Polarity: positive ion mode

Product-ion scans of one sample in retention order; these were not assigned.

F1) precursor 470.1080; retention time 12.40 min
81.073[2%], 91.060[1%], 93.071[2%], 97.104[2%], 105.073[1%], 107.087[3%], 116.058[2%], 118.993[3%], 131.024[2%], 133.108[1%], 172.127[3%], 182.151[1%], 214.055[2%], 221.114[2%], 230.249[3%], 231.253[3%], 286.968[3%], 327.220[2%], 350.285[2%], 430.245[2%], 454.237[2%], 470.107[100%]

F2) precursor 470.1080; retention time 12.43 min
81.073[2%], 93.073[2%], 95.088[3%], 111.088[1%], 132.136[1%], 135.123[2%], 145.098[2%], 172.123[2%], 173.119[2%], 177.125[1%], 221.135[2%], 230.254[1%], 233.077[2%], 295.136[2%], 300.128[4%], 341.252[2%], 350.031[1%], 430.236[2%], 431.142[2%], 454.237[1%], 455.257[1%], 470.108[100%]

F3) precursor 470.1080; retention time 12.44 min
59.994[3%], 79.060[3%], 88.078[2%], 107.088[1%], 116.056[1%], 116.064[1%], 119.094[2%], 124.024[1%], 133.105[2%], 154.083[1%], 172.118[5%], 212.239[5%], 213.242[3%], 230.253[2%], 231.262[4%], 289.118[3%], 347.155[2%], 429.088[2%], 430.239[3%], 454.238[1%], 454.357[2%], 470.108[100%]

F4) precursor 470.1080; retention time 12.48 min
88.076[1%], 109.102[1%], 116.057[1%], 120.062[2%], 145.105[1%], 172.120[3%], 230.273[1%], 231.251[2%], 259.993[2%], 305.998[1%], 315.998[1%], 320.008[1%], 326.976[2%], 386.080[2%], 390.076[1%], 428.093[2%], 429.097[3%], 452.103[2%], 454.216[2%], 454.244[1%], 460.384[1%], 470.107[100%]

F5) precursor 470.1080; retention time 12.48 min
81.073[2%], 91.056[1%], 95.089[2%], 104.018[1%], 107.086[2%], 109.105[1%], 116.057[3%], 147.114[1%], 172.123[3%], 200.109[1%], 221.024[1%], 223.154[2%], 231.258[2%], 250.991[1%], 256.108[1%], 292.977[1%], 343.847[2%], 350.085[1%], 402.207[1%], 428.089[3%], 454.244[2%], 470.107[100%]

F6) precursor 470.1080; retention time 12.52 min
71.092[1%], 95.089[1%], 116.053[1%], 119.089[2%], 120.084[1%], 147.107[2%], 152.057[1%], 160.026[1%], 172.119[4%], 174.095[1%], 218.127[1%], 230.241[2%], 230.274[2%], 284.275[2%], 287.317[2%], 292.976[2%], 334.004[1%], 366.198[1%], 384.007[1%], 429.108[1%], 454.399[1%], 470.107[100%]

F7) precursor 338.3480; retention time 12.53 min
88.079[16%], 102.095[11%], 256.269[100%], 257.272[18%]

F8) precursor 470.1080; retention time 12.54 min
88.078[1%], 91.058[1%], 95.089[1%], 111.022[1%], 116.053[3%], 160.111[2%], 172.120[2%], 212.235[1%], 231.259[1%], 298.044[2%], 376.057[1%], 389.110[1%], 390.086[2%], 428.098[2%], 430.099[3%], 431.108[2%], 431.363[1%], 439.160[1%], 441.105[1%], 450.484[1%], 452.897[1%], 470.109[100%]

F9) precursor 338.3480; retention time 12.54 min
88.078[13%], 102.094[11%], 116.110[3%], 256.269[100%], 257.272[17%]

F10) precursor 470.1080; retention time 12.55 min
81.071[1%], 88.078[1%], 111.087[1%], 116.054[4%], 133.106[1%], 135.124[1%], 169.976[1%], 170.102[1%], 172.118[2%], 186.091[1%], 204.953[2%], 225.088[1%], 230.250[1%], 247.100[1%], 252.966[1%], 321.974[1%], 356.322[1%], 364.357[1%], 386.074[1%], 388.102[1%], 428.097[1%], 470.109[100%]

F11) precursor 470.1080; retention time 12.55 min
91.056[1%], 92.124[1%], 95.088[1%], 109.103[1%], 116.057[2%], 120.084[1%], 133.103[1%], 147.120[1%], 154.967[1%], 172.118[2%], 212.244[1%], 231.256[1%], 292.981[1%], 293.981[1%], 308.080[1%], 328.961[1%], 350.075[1%], 362.041[1%], 390.079[1%], 418.147[2%], 452.106[1%], 470.106[100%]

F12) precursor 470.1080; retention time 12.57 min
91.061[1%], 92.065[1%], 95.090[1%], 109.105[1%], 116.057[3%], 128.154[1%], 136.057[1%], 165.979[1%], 207.177[1%], 230.253[3%], 231.255[2%], 232.008[1%], 237.963[1%], 288.218[1%], 291.971[2%], 292.978[1%], 305.982[1%], 394.093[1%], 428.097[3%], 430.096[1%], 452.103[1%], 470.109[100%]

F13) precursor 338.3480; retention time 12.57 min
69.073[4%], 81.071[5%], 83.088[7%], 88.077[15%], 93.073[5%], 95.088[4%], 97.104[6%], 102.094[12%], 107.090[4%], 116.108[3%], 135.119[3%], 256.269[100%], 257.271[13%]

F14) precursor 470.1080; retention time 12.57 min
81.073[1%], 95.087[2%], 107.082[1%], 116.057[1%], 137.130[2%], 162.096[1%], 172.120[4%], 190.123[1%], 213.245[1%], 218.095[1%], 230.262[1%], 239.991[1%], 275.169[1%], 293.991[2%], 312.071[2%], 329.167[1%], 348.041[1%], 390.100[1%], 402.121[1%], 420.347[1%], 451.359[1%], 470.107[100%]

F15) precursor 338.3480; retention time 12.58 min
69.073[4%], 77.043[4%], 79.058[5%], 81.074[5%], 83.089[12%], 88.079[8%], 91.058[6%], 93.074[12%], 95.088[8%], 97.069[4%], 97.104[4%], 100.079[5%], 102.095[12%], 107.091[5%], 109.106[3%], 116.111[4%], 121.105[5%], 256.270[100%], 257.272[10%], 338.346[4%]

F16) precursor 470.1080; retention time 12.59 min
69.074[1%], 91.059[1%], 93.073[1%], 95.087[1%], 122.107[1%], 128.141[1%], 145.105[1%], 164.114[1%], 172.119[3%], 173.123[1%], 182.086[1%], 231.256[1%], 252.959[1%], 285.170[1%], 288.084[1%], 326.973[1%], 355.994[1%], 390.077[1%], 390.108[1%], 428.093[1%], 456.152[1%], 470.107[100%]

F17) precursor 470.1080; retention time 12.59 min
71.071[1%], 81.071[1%], 88.081[1%], 105.027[1%], 105.036[1%], 107.092[2%], 140.972[1%], 159.055[1%], 164.112[1%], 166.075[1%], 168.992[1%], 172.121[1%], 186.116[1%], 205.112[1%], 217.120[1%], 223.982[1%], 230.253[2%], 264.993[1%], 279.966[1%], 351.727[1%], 390.076[1%], 470.107[100%]

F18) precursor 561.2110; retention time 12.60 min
86.099[8%], 110.100[6%], 291.972[6%], 292.980[16%], 293.985[7%], 305.988[17%], 306.992[4%], 320.003[6%], 334.019[12%], 348.034[8%], 364.103[11%], 388.103[5%], 390.083[73%], 391.086[15%], 392.082[8%], 406.114[100%], 407.118[21%], 408.111[13%], 430.114[5%], 443.147[5%], 448.125[5%], 499.209[5%]

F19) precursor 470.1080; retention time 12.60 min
81.067[1%], 93.075[2%], 116.053[2%], 119.092[1%], 120.084[3%], 121.107[2%], 135.044[1%], 136.118[1%], 167.091[1%], 172.119[2%], 196.102[1%], 198.092[1%], 201.052[1%], 206.123[2%], 212.239[1%], 230.245[1%], 241.027[1%], 246.187[1%], 292.172[2%], 376.047[1%], 382.985[2%], 470.108[100%]

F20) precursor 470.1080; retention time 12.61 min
79.057[1%], 81.069[1%], 83.084[1%], 96.087[1%], 98.016[1%], 120.081[2%], 137.074[1%], 146.104[1%], 168.002[1%], 172.120[3%], 173.106[1%], 174.111[1%], 196.086[1%], 205.993[1%], 230.255[3%], 231.262[2%], 289.989[1%], 387.655[2%], 431.143[1%], 460.979[1%], 464.454[1%], 470.107[100%]

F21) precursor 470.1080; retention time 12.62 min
106.077[1%], 109.104[2%], 110.111[1%], 116.060[1%], 120.082[3%], 125.075[1%], 128.145[1%], 136.078[1%], 138.044[3%], 172.116[1%], 191.092[1%], 230.259[2%], 251.999[1%], 262.255[1%], 273.120[1%], 370.986[1%], 386.087[1%], 391.098[1%], 428.099[3%], 452.091[2%], 454.123[1%], 470.109[100%]

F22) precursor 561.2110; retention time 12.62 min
86.100[9%], 110.100[7%], 112.116[4%], 291.972[5%], 292.979[16%], 293.984[5%], 305.987[15%], 320.003[4%], 334.020[11%], 348.035[7%], 364.102[12%], 388.105[4%], 390.084[68%], 391.086[12%], 392.080[7%], 406.115[100%], 407.117[21%], 408.111[10%], 430.112[5%], 443.146[4%], 448.126[5%], 499.211[5%]

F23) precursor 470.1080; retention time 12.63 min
107.085[1%], 109.087[1%], 116.060[4%], 121.104[1%], 122.096[2%], 133.069[1%], 155.122[1%], 161.050[1%], 166.087[1%], 172.117[3%], 179.072[1%], 238.122[1%], 287.228[1%], 301.098[1%], 305.985[1%], 335.944[1%], 346.397[1%], 376.016[2%], 376.087[2%], 406.117[1%], 452.091[1%], 470.106[100%]

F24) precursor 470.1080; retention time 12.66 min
81.073[1%], 91.060[2%], 93.073[1%], 105.075[1%], 109.102[1%], 111.086[1%], 116.059[2%], 120.082[2%], 126.018[2%], 147.118[1%], 172.119[5%], 200.110[1%], 200.120[2%], 231.257[2%], 299.971[1%], 303.308[2%], 306.037[1%], 327.973[1%], 341.987[2%], 390.077[2%], 453.090[1%], 470.108[100%]

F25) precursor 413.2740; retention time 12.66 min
76.955[15%], 81.074[18%], 97.107[13%], 114.108[10%], 116.057[100%], 119.084[16%], 151.028[12%], 169.092[13%], 171.012[36%], 172.121[19%], 181.077[12%], 189.026[20%], 191.101[10%], 206.226[15%], 210.960[15%], 230.251[12%], 236.046[16%], 239.144[10%], 302.150[13%], 326.971[64%], 327.968[18%], 339.863[23%]

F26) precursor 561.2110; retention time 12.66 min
86.101[6%], 110.100[7%], 112.115[5%], 291.972[5%], 292.979[15%], 293.983[7%], 305.989[15%], 320.005[6%], 334.020[7%], 348.035[6%], 364.105[9%], 388.102[6%], 390.083[73%], 391.086[11%], 392.083[8%], 406.115[100%], 407.118[21%], 408.115[11%], 430.114[4%], 443.145[5%], 448.124[5%], 499.214[4%]

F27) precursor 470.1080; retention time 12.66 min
81.072[1%], 88.080[1%], 93.077[2%], 95.088[1%], 108.082[1%], 116.055[2%], 128.064[1%], 172.117[4%], 176.972[2%], 186.134[1%], 206.988[1%], 231.257[2%], 259.108[1%], 270.247[2%], 277.087[1%], 292.978[1%], 305.985[3%], 314.055[2%], 354.032[1%], 402.067[1%], 452.092[1%], 470.109[100%]

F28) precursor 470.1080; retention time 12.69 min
95.086[1%], 107.087[2%], 133.035[2%], 145.098[2%], 158.088[1%], 158.112[2%], 172.113[3%], 173.127[3%], 177.104[1%], 228.130[1%], 262.005[4%], 268.126[1%], 293.986[4%], 361.006[1%], 375.962[2%], 395.362[1%], 413.243[2%], 416.098[2%], 425.012[2%], 431.006[2%], 442.132[2%], 470.107[100%]

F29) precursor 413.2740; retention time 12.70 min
69.073[11%], 73.049[11%], 91.060[11%], 103.059[11%], 105.076[11%], 109.106[8%], 116.055[100%], 120.085[11%], 139.098[12%], 145.084[14%], 156.084[22%], 172.051[10%], 172.121[11%], 189.019[23%], 195.990[20%], 197.096[9%], 251.151[9%], 252.974[12%], 301.147[11%], 326.970[90%], 327.975[29%], 328.968[9%]

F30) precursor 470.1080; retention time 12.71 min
81.072[3%], 95.087[2%], 116.057[2%], 139.075[2%], 145.102[3%], 172.117[8%], 187.970[3%], 198.125[2%], 221.140[2%], 226.979[2%], 231.256[2%], 238.137[2%], 326.973[2%], 362.064[2%], 371.270[2%], 401.339[4%], 412.098[2%], 431.020[2%], 434.388[3%], 454.093[2%], 454.329[2%], 470.109[100%]

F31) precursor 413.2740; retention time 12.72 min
73.050[18%], 88.023[11%], 91.057[14%], 105.068[14%], 116.059[27%], 119.088[32%], 121.022[9%], 128.150[16%], 142.069[12%], 151.035[11%], 159.058[12%], 185.108[9%], 201.053[8%], 237.150[13%], 243.023[47%], 269.030[9%], 301.140[13%], 310.169[22%], 326.974[100%], 327.978[18%], 328.027[11%], 328.972[14%]

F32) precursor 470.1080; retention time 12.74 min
94.073[2%], 95.090[3%], 109.103[2%], 116.054[6%], 118.996[3%], 119.091[3%], 120.081[2%], 140.973[2%], 141.977[2%], 157.108[4%], 172.118[4%], 254.949[4%], 270.247[2%], 292.996[3%], 293.974[4%], 361.193[2%], 376.075[2%], 387.017[3%], 416.996[5%], 428.109[2%], 436.117[3%], 470.108[100%]

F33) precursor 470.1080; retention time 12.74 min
70.069[3%], 79.056[4%], 116.056[6%], 121.104[5%], 131.098[6%], 184.936[3%], 189.962[3%], 228.981[3%], 277.990[2%], 284.118[3%], 292.981[3%], 303.001[2%], 305.109[2%], 320.002[3%], 345.274[3%], 348.077[5%], 349.146[4%], 350.083[4%], 416.124[3%], 428.112[2%], 467.171[3%], 470.107[100%]

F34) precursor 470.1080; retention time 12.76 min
88.079[11%], 93.072[3%], 95.087[3%], 131.090[5%], 133.111[4%], 135.120[6%], 140.024[3%], 172.120[6%], 209.102[6%], 255.228[6%], 260.039[3%], 286.840[3%], 305.987[10%], 345.256[4%], 358.973[4%], 376.080[16%], 390.080[7%], 399.137[3%], 425.201[5%], 438.129[4%], 452.103[4%], 470.107[100%]

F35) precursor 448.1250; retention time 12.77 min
141.981[10%], 183.992[3%], 224.966[6%], 248.967[4%], 252.962[3%], 266.977[12%], 292.981[11%], 305.988[7%], 306.996[8%], 320.005[6%], 334.019[5%], 364.102[17%], 388.103[13%], 390.086[17%], 406.114[100%], 407.116[25%], 408.111[16%]

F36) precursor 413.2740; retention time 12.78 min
73.052[16%], 79.060[7%], 86.062[9%], 88.026[15%], 113.082[12%], 116.055[22%], 172.010[19%], 172.122[11%], 176.156[10%], 178.976[8%], 181.104[7%], 189.022[100%], 230.244[18%], 243.026[7%], 250.977[8%], 269.013[7%], 277.198[7%], 282.168[7%], 301.147[62%], 321.020[7%], 326.975[19%], 327.990[8%]

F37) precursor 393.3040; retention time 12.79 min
88.080[4%], 93.038[4%], 121.034[15%], 122.035[7%], 134.096[3%], 149.027[100%], 150.031[44%], 151.032[7%]

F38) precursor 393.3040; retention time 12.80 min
88.079[7%], 91.057[4%], 93.035[6%], 121.029[10%], 122.036[7%], 149.028[100%], 150.031[68%], 151.034[6%], 267.002[10%], 349.188[3%]

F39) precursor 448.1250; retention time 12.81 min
141.982[11%], 183.993[4%], 224.965[4%], 248.967[5%], 252.959[4%], 266.976[13%], 291.000[3%], 292.980[9%], 293.986[4%], 305.990[7%], 306.995[8%], 320.005[5%], 334.021[4%], 348.034[3%], 364.103[14%], 365.107[3%], 388.104[10%], 389.107[3%], 390.085[16%], 406.114[100%], 407.117[26%], 408.113[14%]

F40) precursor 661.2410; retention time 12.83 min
121.092[7%], 122.099[4%], 134.101[3%], 149.124[4%], 174.132[6%], 192.143[100%], 193.146[11%], 470.108[69%], 471.111[17%], 472.105[9%]

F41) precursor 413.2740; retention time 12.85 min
73.050[14%], 78.003[8%], 81.039[23%], 81.067[9%], 94.068[8%], 116.055[63%], 120.084[10%], 133.033[11%], 142.084[8%], 151.024[11%], 172.118[37%], 191.064[10%], 211.967[16%], 215.128[15%], 243.026[7%], 250.971[17%], 252.962[20%], 266.999[25%], 269.007[11%], 317.019[11%], 326.970[100%], 327.982[22%]

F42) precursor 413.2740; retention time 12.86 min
73.049[45%], 81.070[23%], 85.101[21%], 95.087[38%], 103.059[22%], 105.073[23%], 116.055[56%], 118.052[11%], 121.024[10%], 125.881[16%], 133.015[24%], 135.119[19%], 138.070[16%], 161.998[26%], 172.122[17%], 175.127[22%], 189.031[10%], 228.068[11%], 326.974[100%], 327.974[44%], 376.062[12%], 399.208[10%]

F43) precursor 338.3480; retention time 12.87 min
67.058[21%], 69.072[57%], 77.040[28%], 79.058[47%], 81.073[85%], 83.053[14%], 83.088[100%], 85.105[12%], 86.065[17%], 91.058[51%], 93.074[82%], 95.089[82%], 97.068[48%], 97.104[97%], 100.079[24%], 107.089[61%], 109.104[34%], 111.084[30%], 114.095[25%], 121.106[50%], 135.122[36%], 296.340[14%]

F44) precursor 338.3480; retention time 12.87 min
67.057[20%], 69.073[36%], 77.041[20%], 79.058[35%], 81.074[53%], 83.089[100%], 86.064[16%], 91.057[34%], 93.073[79%], 95.088[96%], 96.088[16%], 97.068[35%], 97.105[87%], 100.081[22%], 107.088[61%], 109.105[37%], 111.084[37%], 121.105[44%], 123.122[15%], 125.101[13%], 135.122[34%], 149.135[15%]

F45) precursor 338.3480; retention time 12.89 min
67.057[17%], 69.072[59%], 77.042[25%], 79.057[66%], 81.072[59%], 83.089[100%], 85.105[17%], 86.064[25%], 91.057[38%], 93.073[84%], 95.089[88%], 97.068[51%], 97.105[58%], 100.079[37%], 107.089[57%], 109.104[29%], 111.084[38%], 111.121[19%], 114.096[13%], 121.105[36%], 135.121[17%], 149.137[23%]

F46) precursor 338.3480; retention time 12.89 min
67.057[17%], 69.073[41%], 77.043[14%], 79.057[55%], 81.074[72%], 83.053[18%], 83.089[100%], 91.057[35%], 93.073[90%], 95.089[83%], 97.069[44%], 97.105[74%], 100.078[40%], 105.074[19%], 107.089[62%], 109.105[40%], 111.085[24%], 114.094[22%], 121.104[37%], 123.119[17%], 135.121[48%], 149.137[21%]

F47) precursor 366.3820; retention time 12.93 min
88.079[11%], 102.095[10%], 284.301[100%], 285.305[20%], 326.976[4%]

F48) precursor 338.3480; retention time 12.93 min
67.058[18%], 69.073[72%], 77.042[21%], 79.057[42%], 81.073[71%], 83.089[100%], 86.064[19%], 91.057[37%], 93.073[98%], 95.088[89%], 97.068[48%], 97.104[84%], 100.079[24%], 107.089[58%], 109.104[35%], 111.084[29%], 111.119[14%], 114.095[19%], 121.105[44%], 125.100[14%], 135.121[32%], 149.136[12%]

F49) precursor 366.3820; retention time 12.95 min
88.079[11%], 102.095[9%], 116.110[3%], 284.301[100%], 285.304[23%]

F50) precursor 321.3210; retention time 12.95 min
67.058[14%], 69.073[36%], 77.043[11%], 79.057[28%], 81.074[49%], 83.090[33%], 91.057[17%], 93.073[22%], 95.088[69%], 97.104[26%], 107.088[14%], 109.105[36%], 111.083[13%], 121.105[14%], 135.121[12%], 248.993[100%], 249.991[25%], 250.991[12%], 265.026[48%], 266.026[16%], 281.057[43%], 282.059[19%]

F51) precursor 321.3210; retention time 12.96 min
55.059[10%], 67.057[28%], 69.073[43%], 77.041[24%], 79.056[39%], 81.073[92%], 83.089[56%], 91.058[12%], 93.073[60%], 95.089[100%], 97.104[46%], 107.087[28%], 109.103[25%], 121.105[23%], 135.123[13%], 205.021[32%], 207.038[21%], 248.996[75%], 250.985[28%], 265.023[54%], 266.032[13%], 281.054[24%]

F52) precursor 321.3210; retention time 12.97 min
67.057[28%], 69.074[31%], 77.042[21%], 79.058[28%], 81.073[99%], 83.090[39%], 91.057[23%], 93.073[43%], 95.089[100%], 97.067[17%], 97.106[34%], 107.089[29%], 109.104[39%], 121.104[24%], 135.121[14%], 149.135[10%], 205.023[12%], 207.037[15%], 248.993[67%], 265.025[35%], 281.056[25%], 284.302[9%]

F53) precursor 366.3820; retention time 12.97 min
88.079[12%], 102.094[8%], 284.301[100%], 285.305[19%]

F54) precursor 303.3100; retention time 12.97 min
67.059[18%], 77.043[29%], 79.058[54%], 80.062[9%], 81.073[29%], 82.075[9%], 91.058[67%], 93.073[100%], 94.077[12%], 95.089[55%], 105.074[10%], 106.075[8%], 107.088[85%], 109.102[9%], 110.107[7%], 120.088[8%], 121.105[46%], 123.119[7%], 137.108[8%], 149.135[13%], 248.994[24%], 256.271[7%]

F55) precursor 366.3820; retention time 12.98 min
88.079[11%], 102.095[8%], 284.302[100%], 285.304[20%]

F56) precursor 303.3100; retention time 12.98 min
67.057[11%], 77.035[5%], 77.041[11%], 79.057[42%], 81.073[31%], 88.079[5%], 91.058[39%], 92.060[8%], 93.073[100%], 94.077[10%], 95.088[34%], 105.076[15%], 107.089[38%], 108.092[7%], 109.103[15%], 121.104[44%], 135.090[6%], 135.121[34%], 149.111[7%], 163.153[7%], 191.005[7%], 265.031[5%]

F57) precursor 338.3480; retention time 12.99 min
105.073[16%], 107.090[30%], 109.105[12%], 111.086[22%], 114.095[14%], 121.105[100%], 122.109[6%], 123.120[12%], 125.100[27%], 128.111[11%], 128.147[7%], 135.121[97%], 136.123[9%], 139.116[19%], 149.136[54%], 150.140[10%], 153.131[10%], 163.152[22%], 254.290[9%], 296.336[57%], 297.338[12%], 338.347[14%]

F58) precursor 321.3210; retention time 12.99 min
67.057[32%], 69.074[36%], 77.041[17%], 79.058[49%], 81.073[89%], 83.089[47%], 91.057[20%], 93.074[55%], 95.089[100%], 97.066[16%], 97.105[33%], 105.072[10%], 107.089[28%], 109.103[52%], 121.105[34%], 123.124[12%], 135.118[14%], 248.996[42%], 250.994[10%], 265.031[18%], 266.023[11%], 281.059[21%]

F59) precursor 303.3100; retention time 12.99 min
67.057[27%], 77.042[36%], 79.046[7%], 79.057[52%], 81.073[43%], 81.083[7%], 91.058[51%], 93.073[100%], 94.075[13%], 95.089[42%], 97.105[8%], 105.074[21%], 107.091[79%], 109.105[17%], 121.103[37%], 135.122[25%], 137.112[11%], 141.972[15%], 149.136[23%], 149.145[7%], 192.982[6%], 248.996[11%]

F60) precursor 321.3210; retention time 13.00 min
67.057[16%], 69.073[30%], 77.043[30%], 79.058[67%], 81.073[67%], 83.080[13%], 83.089[55%], 91.058[31%], 93.073[77%], 95.089[100%], 96.093[16%], 97.104[49%], 107.090[40%], 109.104[65%], 121.103[24%], 135.118[19%], 248.993[62%], 250.994[15%], 265.025[59%], 266.035[22%], 267.024[13%], 281.057[33%]

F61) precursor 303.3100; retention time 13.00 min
67.055[8%], 77.041[45%], 79.058[55%], 81.075[37%], 82.077[8%], 83.085[6%], 91.058[90%], 93.074[100%], 95.078[8%], 95.090[48%], 105.071[10%], 107.089[66%], 108.091[10%], 109.108[8%], 121.079[12%], 121.105[51%], 122.106[13%], 135.120[34%], 136.129[7%], 205.024[7%], 248.994[24%], 267.000[7%]

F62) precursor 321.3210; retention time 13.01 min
67.059[26%], 69.073[32%], 79.057[41%], 81.073[79%], 83.089[40%], 91.059[22%], 93.073[49%], 95.088[100%], 97.067[14%], 97.104[29%], 107.089[20%], 109.105[48%], 121.104[25%], 123.119[17%], 135.120[14%], 205.023[18%], 248.993[55%], 249.993[19%], 250.988[13%], 265.025[42%], 266.020[13%], 281.056[54%]

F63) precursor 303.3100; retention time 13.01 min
77.041[18%], 79.057[36%], 81.073[29%], 83.087[6%], 88.081[6%], 91.057[100%], 93.074[37%], 94.075[8%], 95.088[10%], 105.074[17%], 107.087[22%], 109.102[13%], 118.088[9%], 121.104[16%], 135.119[19%], 136.104[7%], 149.132[11%], 164.150[6%], 173.826[7%], 212.241[9%], 248.994[16%], 256.264[9%]
